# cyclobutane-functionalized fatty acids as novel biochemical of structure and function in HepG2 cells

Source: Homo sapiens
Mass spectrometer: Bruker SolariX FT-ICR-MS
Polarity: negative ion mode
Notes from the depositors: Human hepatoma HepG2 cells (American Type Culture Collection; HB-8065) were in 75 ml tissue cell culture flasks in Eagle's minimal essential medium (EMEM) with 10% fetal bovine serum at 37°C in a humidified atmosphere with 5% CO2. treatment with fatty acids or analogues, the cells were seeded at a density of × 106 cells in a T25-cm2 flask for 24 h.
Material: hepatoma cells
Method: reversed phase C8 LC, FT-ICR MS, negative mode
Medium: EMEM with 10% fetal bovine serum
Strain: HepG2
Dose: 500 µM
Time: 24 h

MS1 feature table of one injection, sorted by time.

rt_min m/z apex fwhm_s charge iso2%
51.26 859.602 1.1e5 14 - -
51.27 897.541 1.3e5 29 - -
51.27 267.531 1.1e5 47 3 -
51.32 939.509 1.0e5 7 - -
51.32 856.573 1.0e5 13 - -
51.33 748.551 1.4e5 31 - -
51.35 802.560 1.3e5 29 - -
51.35 669.085 9.6e4 8 - -
51.36 258.858 1.3e5 47 3 -
51.36 980.475 1.3e5 15 - -
51.39 268.875 7.4e4 23 - -
51.45 764.526 9.9e4 16 - -
51.45 276.203 9.5e4 46 - -
51.48 828.575 1.4e5 37 - -
51.48 803.524 7.9e4 8 - -
51.50 806.591 1.0e5 15 - -
51.50 818.570 7.5e4 6 - -
51.51 856.574 1.2e5 25 - -
51.51 803.609 8.7e4 18 - -
51.53 1006.491 1.1e5 8 - -
51.54 964.520 1.3e5 24 - -
51.54 276.538 5.1e4 12 - -
51.56 790.541 1.0e5 7 - -
51.64 752.520 9.6e4 11 - -
51.73 828.533 9.8e4 11 - -
51.93 223.036 8.1e4 37 - -
51.97 669.085 1.1e5 13 - -
52.00 272.006 6.0e4 13 - -
52.12 275.047 5.6e4 11 - -
52.15 669.055 7.3e4 7 - -
52.21 982.098 8.4e4 8 - -
52.26 223.036 6.4e4 8 - -
52.48 825.065 6.6e4 6 - -
52.57 223.036 6.4e4 13 - -
53.24 275.047 4.9e4 9 - -
53.44 981.099 1.3e5 13 - -
54.56 650.420 8.8e4 9 - -
54.92 981.099 1.3e5 13 - -
55.40 981.098 1.2e5 11 - -
55.59 650.339 7.6e4 7 - -
55.90 828.083 9.9e4 5 - -
55.95 669.085 8.0e4 9 - -
55.96 981.098 8.7e4 6 - -
56.20 223.036 5.6e4 13 - -
56.52 669.085 6.8e4 10 - -
56.55 223.036 5.5e4 4 - -
56.66 981.099 1.2e5 21 - -
56.81 828.085 9.3e4 9 - -
57.28 981.101 1.0e5 10 - -
57.95 981.098 1.2e5 35 - -
58.13 223.036 5.0e4 14 - -
58.50 981.099 1.1e5 30 - -
58.52 669.058 6.7e4 5 - -
58.83 981.098 1.3e5 6 - -
59.05 223.036 7.0e4 7 - -
59.47 651.191 7.3e4 9 - -
59.62 650.869 7.1e4 5 - -
59.64 981.099 1.1e5 11 - -
59.74 669.085 8.8e4 9 - -
